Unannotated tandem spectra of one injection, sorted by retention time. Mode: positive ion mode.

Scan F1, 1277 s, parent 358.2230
102.0577:999 154.0872:324 200.0784:298 312.2142:290 218.1000:224 93.0642:187 172.0907:186 175.1030:155 154.9467:47 173.8842:30

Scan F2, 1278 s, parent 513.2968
165.0605:999 181.0949:857 279.1805:808 97.0725:712 233.1393:653 185.0918:652 140.0443:649 261.1609:646 193.0936:603 460.2533:599 169.0956:571 122.0592:551 193.0570:510 166.0510:500 321.1745:477 357.1943:445 98.0579:424 414.2403:403 340.1955:392 355.1874:374 151.0352:370 69.0330:364

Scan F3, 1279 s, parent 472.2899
123.1138:999 258.1739:798 102.0919:333 216.1210:321 169.1001:248 99.0420:218 201.1150:194 291.0733:183 206.0883:172 263.0746:116 351.1312:84 284.1864:62 424.3471:53 101.0160:51 218.1353:36 196.1126:32 284.7905:25 426.5224:22

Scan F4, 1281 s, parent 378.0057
332.0077:999 313.9886:767 285.9941:190 298.9647:145 253.9872:103 255.9268:102 278.9752:85 243.9579:81 254.9915:79 338.2411:61 312.9852:58 259.9886:55 256.1615:48 332.8811:48 314.2661:46 270.9563:40 332.9839:38 302.0077:37 261.9669:36 283.9576:30

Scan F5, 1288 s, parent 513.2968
139.0836:999 165.0642:950 164.0641:815 131.0820:707 441.2478:626 322.1358:590 140.0684:532 279.1660:524 235.1019:485 513.2897:485 166.0480:477 193.0960:476 243.1705:462 477.2861:443 207.1106:420 181.0960:413 321.1206:406 157.0978:397 195.1152:355 249.1559:340 452.2919:320 397.2543:309

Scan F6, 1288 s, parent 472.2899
258.1744:999 216.1212:625 123.1148:494 82.0647:395 159.0638:376 263.0836:371 84.0782:306 115.0365:215 99.0441:202 224.1023:160 95.0853:157 368.1111:156 201.1379:139 165.0882:121 55.0136:99 178.0598:97 290.0871:91 102.0877:90 86.0986:82 284.1877:66 314.1174:62 81.0660:57

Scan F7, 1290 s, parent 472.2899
216.1222:999 115.0409:484 159.0655:451 81.0682:412 87.0389:232 258.1692:215 101.0264:213 123.1146:210 234.0727:119 113.0685:104 157.0831:104 260.2515:73 259.1368:73 258.9810:53 159.9218:40 263.0848:39 114.0925:36 201.1033:36 109.0947:25 290.2401:24

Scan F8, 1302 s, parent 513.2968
140.0729:999 281.1253:573 459.2723:526 312.1578:501 139.0817:487 161.1168:474 287.1641:429 241.1624:382 211.1089:380 392.1355:344 477.2766:343 279.1780:342 227.0961:308 193.0968:306 182.0792:282 274.1054:269 297.1833:251 182.1073:250 194.0884:249 295.2092:240 209.0956:229 414.2506:227

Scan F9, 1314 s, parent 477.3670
250.1773:999 291.2129:245 250.7556:184 250.8229:64 332.0094:32

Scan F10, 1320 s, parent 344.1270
257.0571:999 177.0629:698 210.2210:343 127.0298:321 300.1485:239 146.1097:218 146.0818:212 183.0505:207 179.0629:179 60.0819:158 241.0624:139 295.1040:130 139.0143:109 93.0663:104 300.9735:92 116.0649:82 257.3030:44 198.0002:29

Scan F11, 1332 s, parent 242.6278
123.1161:999 81.0693:983 145.0472:877 241.0645:545 57.0687:505 109.0950:394 179.0659:393 121.0967:374 114.0508:354 127.0358:329 181.0695:277 124.1212:231 184.0005:230 159.1467:174 67.0517:162 146.0917:136 82.0690:136 166.0331:110 95.0879:88 200.0334:87 60.0852:87 177.0580:87

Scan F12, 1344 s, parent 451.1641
175.0168:999 331.1363:798 67.0572:357 97.1033:263 57.0705:260 147.0224:235 83.0484:207 141.0714:204 181.0229:202 338.0388:197 165.0300:161 83.0833:152 135.0162:150 177.0533:146 151.1404:144 321.0135:143 149.0200:137 109.0965:125 150.0237:96 95.0854:95 147.1147:91 377.0877:85

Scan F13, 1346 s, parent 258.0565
210.0659:999 243.0422:728 198.0641:280 182.0716:250 215.0507:211 188.0382:82 242.0348:65 181.0657:54 197.0524:53 61.0079:43 209.0551:38 216.0392:24

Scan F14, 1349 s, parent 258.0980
210.0655:999 243.0458:803 198.0652:344 215.0491:183 182.0684:153 242.0364:95 214.0415:38 155.0580:38 211.0706:38 216.0310:34 61.0114:33 188.0360:30 83.0647:29 209.0573:27 144.0673:24 183.0560:22

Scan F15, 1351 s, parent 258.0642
210.0668:999 243.0457:732 182.0712:305 198.0665:290 215.0486:173 242.0388:120 188.0457:99 209.0574:79 181.0588:64 155.0600:56 216.0341:49 78.0333:34 61.0097:29 109.0999:23

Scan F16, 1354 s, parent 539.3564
281.1761:999 221.1080:209 107.0860:151 137.0934:138 213.1835:114 238.0934:108 280.0506:68 282.0844:37 405.1231:34 281.9881:26

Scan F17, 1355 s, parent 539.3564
281.1764:999 139.0346:313 284.0418:206 475.3694:109 67.0550:60 282.0042:37

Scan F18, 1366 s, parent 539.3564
281.1670:999 297.2571:140 166.0711:132 280.0283:80 485.2451:68 485.2838:46 281.8538:25

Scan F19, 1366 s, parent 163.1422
121.0993:999 107.0834:777 79.0511:700 81.0711:631 83.0824:620 121.0618:586 93.0688:510 105.0732:444 95.0840:401 119.9284:258 67.0534:187

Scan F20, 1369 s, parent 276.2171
223.1646:999 81.0701:782 67.0543:538 210.0635:523 167.1023:490 244.0437:394 149.1315:298 261.0451:265 241.1696:253 155.1039:235 95.0809:228 110.0665:212 141.0868:206 145.0920:206 137.0913:197 153.0859:188 109.0972:187 157.0867:180 181.1182:140 135.0788:135 107.0858:134 245.0521:132

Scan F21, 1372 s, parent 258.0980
210.0668:999 243.0472:792 182.0708:317 198.0639:206 215.0498:191 155.0556:114 188.0391:95 61.0090:66 181.0649:58 242.0282:48 214.0400:39 156.0729:37 104.0487:36 168.0614:35 160.0256:29 197.0551:21

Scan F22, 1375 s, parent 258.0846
210.0661:999 243.0450:628 182.0722:335 198.0656:285 61.0123:92 215.0533:86 181.0726:65 127.0605:60 214.0421:54 242.0508:48 187.0295:44 211.0667:31 244.0488:22

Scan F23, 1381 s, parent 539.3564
281.1725:999 60.0804:183 123.1143:122 112.0473:101 157.1397:76 251.1642:63 281.7349:48 215.7785:35 418.7290:27

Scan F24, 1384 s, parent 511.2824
126.0167:999 100.0409:727 258.1438:670 93.0737:616 246.0798:614 128.0597:567 67.0533:520 185.1281:503 227.1034:475 194.1079:455 81.0693:437 211.1447:419 249.1680:359 145.0615:357 181.0570:356 277.1278:337 279.1758:319 82.0272:319 175.0790:315 123.1145:313 81.0338:312 162.0546:292

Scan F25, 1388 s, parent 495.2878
279.1666:999 77.0400:785 107.0485:561 110.0601:509 107.0790:441 177.0946:401 138.0525:392 85.0980:373 109.1003:345 122.0522:333 225.1287:305 297.1894:294 206.0614:285 302.1198:281 281.1546:260 315.1368:258 166.0469:228 181.0956:177 239.1495:166 293.1832:162 77.0663:160 358.2424:151

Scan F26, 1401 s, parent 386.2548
84.0778:999 340.2458:674 214.1402:635 200.1262:519 120.0846:479 154.0806:303 168.0526:262 128.1621:115 128.0687:91 332.3438:91

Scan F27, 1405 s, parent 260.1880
67.0541:999 109.0993:840 243.1541:795 95.0857:653 121.0614:597 149.0915:417 208.1369:396 182.0670:392 69.0725:315 119.0904:277 96.9779:261 125.0930:218 150.0943:190 157.0804:165 245.0635:146 223.1610:118 58.0783:109 211.0634:92 199.7684:86 121.1075:77 147.1151:46 209.2019:46

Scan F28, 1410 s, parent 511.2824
138.0488:999 126.0213:782 475.2595:588 96.0457:576 199.0757:458 229.1966:457 154.0494:428 293.1934:422 262.1044:396 287.1733:382 189.1243:369 199.1348:369 200.0750:349 227.1479:338 267.2076:329 123.1137:315 117.0700:285 100.0389:284 250.1702:278 197.1290:264 151.0392:245 213.1720:238

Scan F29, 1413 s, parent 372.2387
98.0598:999 105.0662:331 116.0679:224 115.0046:132 214.8070:87

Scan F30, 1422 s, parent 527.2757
139.0839:999 74.0631:642 165.0723:640 267.1711:592 100.0344:399 334.1595:395 267.0884:390 301.1470:381 401.1739:376 145.0636:307 93.0693:300 440.1139:300 383.1556:300 436.1531:294 226.0900:273 277.1593:268 271.1751:267 309.1640:265 147.0705:252 119.0689:221 146.9991:175 344.1632:172

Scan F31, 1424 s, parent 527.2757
319.1642:999 418.2058:843 147.1094:306 491.3554:274 277.1577:265 172.0804:263 259.1061:256 441.1501:245 361.1669:240 243.0707:232 310.0928:220 229.1456:200 455.2253:196 376.1965:190 241.1568:188 190.0861:185 115.0836:185 358.1704:185 209.1288:171 149.0944:157 390.2093:157 100.0346:152

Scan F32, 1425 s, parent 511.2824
138.0418:999 79.0531:884 242.0711:682 251.1738:601 145.0641:470 175.1465:444 98.0216:419 359.1768:409 149.0595:398 117.0630:393 186.0948:388 196.0825:386 137.1318:383 228.0941:366 133.0675:358 208.0512:350 153.0590:348 221.0960:334 270.0796:313 105.0670:279 161.1307:269 160.0563:267

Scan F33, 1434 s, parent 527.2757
418.1917:999 248.0784:857 331.1523:837 123.0765:830 319.1646:739 248.1107:729 228.0396:701 57.0348:618 175.1052:585 264.1141:548 416.2217:502 143.0469:470 388.1788:468 201.1179:467 183.0829:440 316.1753:440 251.1823:437 121.0990:429 295.1658:423 453.2246:412 509.2587:404 171.1165:370

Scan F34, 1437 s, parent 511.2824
79.0550:999 127.0513:810 107.0488:543 158.0696:366 253.1508:323 194.0832:315 117.0696:296 133.0651:283 226.1256:278 204.1032:237 398.2101:222 165.0731:214 86.0925:185 95.0496:145 169.0545:139 131.0452:130 338.2011:125 256.0896:120 152.0282:112 97.0306:105 121.0607:100 432.2595:97

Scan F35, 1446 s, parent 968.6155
227.1722:999 86.0943:657 241.1707:611 212.0908:460 370.1942:457 324.2188:456 673.5509:434 286.1560:358 256.1557:325 225.1955:319 298.2178:287 310.2044:278 282.1491:273 455.2886:251 242.1512:234 286.2163:205 364.1981:201 454.3256:190 581.1896:179 245.1810:162 498.2788:101 185.1326:99

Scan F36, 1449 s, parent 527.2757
277.1565:999 93.0679:720 235.1456:629 223.1417:516 152.0322:510 293.1765:495 173.0917:476 390.1932:470 295.1618:462 95.0822:390 273.1700:371 190.0367:361 233.1269:354 110.0123:326 265.1590:319 355.1775:316 467.2806:291 416.2062:282 473.2540:278 218.0791:277 418.1874:268 230.1066:265

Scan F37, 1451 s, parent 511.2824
77.0354:999 83.0510:890 145.0677:728 126.0167:609 159.1112:581 339.2653:469 133.0975:426 181.0993:407 163.1510:391 296.1223:349 123.1102:339 339.1801:333 171.1132:307 335.1858:261 297.1802:248 293.1823:228 150.0471:221 79.0553:216 157.1006:200 145.1332:199 131.0500:185 211.1465:184

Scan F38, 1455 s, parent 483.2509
107.0490:999 57.0308:670 417.1873:253 131.0452:165 127.0498:157 117.0709:110 69.0374:78 353.1329:77 128.0700:67 107.1255:66 129.8723:38 119.0417:29

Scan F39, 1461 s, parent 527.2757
107.0847:999 157.0560:840 418.1917:759 156.0840:663 300.0909:648 325.1469:622 71.0773:542 181.0999:530 392.1758:496 175.0364:477 291.1779:477 126.0164:461 277.1713:425 278.1145:415 113.0673:370 188.0605:361 350.2003:342 361.1776:329 473.2517:320 332.1644:300 74.0617:292 353.1422:291

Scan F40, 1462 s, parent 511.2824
131.0331:999 227.1830:693 218.0777:661 164.0338:652 67.0551:649 138.0545:649 187.1501:562 135.0797:552 296.1292:552 337.1605:484 279.1736:438 79.0504:402 254.2108:360 204.0570:338 360.0894:337 81.0695:307 232.0525:304 211.1351:290 208.0570:283 310.1471:249 207.0916:245 374.1951:238

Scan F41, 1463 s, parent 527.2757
249.1570:999 301.1560:694 400.1872:690 229.1545:654 163.0419:651 121.1035:571 97.0976:554 126.0524:514 277.1437:510 437.2188:492 173.0874:485 224.0979:430 456.2299:404 282.0974:391 376.1735:385 207.1086:367 220.0932:360 261.1692:348 269.1422:340 155.0022:319 105.0325:298 418.1928:284

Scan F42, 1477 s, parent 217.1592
159.1170:999 199.1480:806 69.0682:699 105.0655:405 55.0537:312 175.1423:189

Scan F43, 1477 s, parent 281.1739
205.1283:999 107.0814:758 159.1147:503 151.1455:409 161.0968:409 207.0986:346 139.1123:297 69.0341:280 263.1583:262 117.0685:236 143.0875:206 163.1139:200 157.0983:194 101.0566:176 223.1260:173 113.0911:165 146.0908:158 141.0744:119 149.0197:87 85.0659:56 179.1072:44 222.0877:44

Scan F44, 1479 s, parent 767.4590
203.1746:999 105.0666:924 95.0858:807 181.1501:720 95.0077:715 227.1825:682 161.1264:679 141.0164:644 233.1911:640 239.1678:506 191.1719:501 311.2735:487 215.1748:471 127.0413:468 219.1747:443 231.1754:398 123.1165:388 135.1145:367 229.1912:352 299.2243:348 185.0051:321 217.0784:308

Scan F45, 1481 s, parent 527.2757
275.1649:999 122.1025:305 138.0550:270 81.0636:261 257.1519:245 210.1810:240 255.1186:194 295.1658:190 96.0417:188 277.1575:180 312.1713:178 187.1488:161 121.0969:151 175.1478:145 93.0688:142 173.1253:129 400.1725:127 217.1578:124 227.1430:124 199.1376:118 85.0625:118 139.0813:117

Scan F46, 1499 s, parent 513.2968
263.1801:999 279.1801:857 100.0395:754 253.1879:700 109.1032:566 372.2509:559 404.2077:484 143.0820:443 137.0726:411 251.1766:370 173.0893:364 294.1805:363 157.1041:347 386.2562:341 268.0938:329 323.2024:324 135.0469:303 241.1430:303 305.1976:302 181.0999:291 91.0501:283 386.2088:277

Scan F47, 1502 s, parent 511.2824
100.0370:999 121.1003:756 140.0728:748 267.1769:650 457.2436:626 109.0983:610 122.0568:590 165.0648:555 413.2017:539 475.2545:539 159.0374:521 205.0993:487 439.2279:479 306.2240:471 139.0865:445 338.2213:443 448.2361:437 333.1849:414 414.2453:410 149.0993:392 93.0685:382 173.1301:380

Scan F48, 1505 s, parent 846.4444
119.0855:999 135.0806:348 129.0566:116 107.0895:100 69.0324:80 246.0928:72 61.0277:62 268.2350:61 270.0658:54 58.0633:43 111.0398:42 425.0450:30 225.0221:25 117.0673:21

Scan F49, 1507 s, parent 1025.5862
422.2274:999 281.1882:967 386.2135:830 154.0451:829 124.0432:680 261.1631:626 404.2163:592 173.1314:558 182.0864:489 362.2154:480 269.2217:468 142.0442:386 129.0644:383 388.1876:382 267.2080:368 244.1009:345 163.1438:338 165.0658:326 430.2613:321 275.1815:316 380.2103:314 394.2230:305

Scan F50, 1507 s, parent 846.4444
119.0862:999 135.0794:541 134.0902:108 139.0940:104 55.0513:101 107.0828:97 133.0632:66 376.0802:65 183.0914:63 225.0142:54 327.2861:43 89.0561:42 414.2010:26 132.0961:25 177.0856:20

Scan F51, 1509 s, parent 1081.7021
86.0965:999 185.1290:731 328.1939:533 157.1342:500 242.1496:427 199.1725:331 427.2260:323 324.2310:320 311.1660:310 243.1084:270 399.2271:252 197.1293:242 254.1474:230 225.1950:228 267.2458:202 547.3327:182 299.1629:179 269.1281:170 160.1164:166 298.2088:165 215.1202:153 469.2674:148

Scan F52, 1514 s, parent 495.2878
211.1447:999 165.0695:728 121.0971:679 107.0480:645 154.0470:551 148.0377:518 152.0658:472 194.0825:463 80.0460:421 278.1038:380 109.0999:378 112.1299:364 265.1142:361 159.1114:340 281.2112:310 432.2538:300 201.1575:268 255.1715:268 236.1470:266 171.1161:252 213.1249:242 207.0747:242

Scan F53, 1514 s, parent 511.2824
321.1853:999 126.0178:721 164.0315:613 109.1024:573 246.0787:565 440.2242:543 334.1767:503 159.0804:483 122.0201:465 199.0756:463 213.1607:450 228.0716:444 157.1041:416 107.0917:402 384.0951:401 277.1659:397 208.0591:376 150.0527:357 162.1341:330 155.0959:330 54.0308:325 164.0584:324

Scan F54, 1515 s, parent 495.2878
109.1018:999 377.1821:860 119.0812:731 253.1886:686 239.1707:602 143.0831:547 404.2078:538 145.0631:530 129.0718:514 277.1688:487 166.0455:471 405.2300:464 200.0716:414 144.0600:408 100.0357:361 225.1058:356 203.1111:355 213.1589:336 211.0669:323 149.1309:317 227.1310:270 281.1332:269

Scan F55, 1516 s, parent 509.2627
145.0642:999 107.0472:646 117.0679:471 147.0789:471 119.0480:324 241.1281:295 71.0490:280 91.0535:275 133.0620:257 165.0621:225 131.0480:213 115.0516:205 57.0362:187 105.0746:183 107.0787:183 127.0571:165 121.0616:163 113.0597:139 142.0450:138 183.0699:118 119.0841:117 69.0346:116

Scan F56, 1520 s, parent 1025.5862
374.2061:999 263.1811:832 386.2081:704 281.1927:701 109.0994:550 375.2064:431 252.2402:410 208.0614:401 86.0671:367 253.2106:358 159.0978:349 404.2168:346 191.0513:339 123.1185:338 138.0577:323 126.0223:314 201.1635:312 478.2536:307 279.1077:297 181.0607:291 440.2347:290 107.0465:271

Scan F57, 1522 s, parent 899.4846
253.1937:999 190.0507:800 154.0528:785 239.1366:731 263.1823:712 142.0769:646 138.0532:620 422.2290:591 136.1161:536 386.2077:498 100.0363:489 281.1817:487 298.1709:483 297.1768:474 204.1786:474 109.1007:457 168.0861:446 466.2589:437 164.0326:397 137.0667:394 110.0868:392 191.0886:387

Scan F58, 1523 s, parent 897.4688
173.0990:999 277.1590:862 100.0385:782 188.0680:648 201.1666:548 242.0819:538 211.0729:533 216.0684:522 294.1104:484 279.1739:479 220.0959:476 246.0713:468 189.1603:444 412.2315:444 168.0670:436 231.1685:411 121.0952:403 344.1743:403 169.1021:387 458.2517:380 95.0548:375 181.0983:370

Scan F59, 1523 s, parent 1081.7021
86.0947:999 185.1246:720 328.2024:520 486.2351:463 242.1529:445 298.2090:368 70.0670:365 384.2596:348 540.3254:347 157.1340:340 397.2220:340 299.1700:327 427.2247:280 396.2685:273 564.3690:253 341.2574:242 356.1966:223 197.1225:168 537.2922:164 324.2162:163 342.1458:135 423.2958:135

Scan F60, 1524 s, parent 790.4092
331.1328:999 387.1977:260 175.0116:214 231.0757:172 275.0700:89 533.2687:32 360.1402:27 332.1268:25 332.7090:24 181.0200:23 227.0492:22

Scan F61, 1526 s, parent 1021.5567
164.0344:999 109.1001:766 126.0167:598 458.2381:568 138.0556:550 420.2184:513 345.1782:475 107.0844:393 178.0477:391 246.0778:367 137.1335:361 326.1688:280 440.1978:277 253.1496:273 152.0322:262 413.2352:260 154.0518:254 378.2061:246 265.1545:245 171.0827:236 81.0625:234 288.1202:229

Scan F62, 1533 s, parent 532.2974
119.0857:999 120.0888:218 133.0648:100 91.0547:81 83.0491:56 134.0684:22

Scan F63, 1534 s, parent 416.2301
119.0853:999 120.0893:300 107.0853:176 135.0803:155 91.0519:72 136.0803:69 69.0344:54 83.0498:49 133.0652:39 111.0425:33 129.0506:30 145.1031:25 70.0393:24 108.0870:24

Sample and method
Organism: Nocardia sp.
Mass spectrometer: 6530A Q-TOF LC/MS
Strain: CC227C
Latitude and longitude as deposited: 26.59 N, 102.03 W
Dataset: Mexican Actinobacterial Isolates
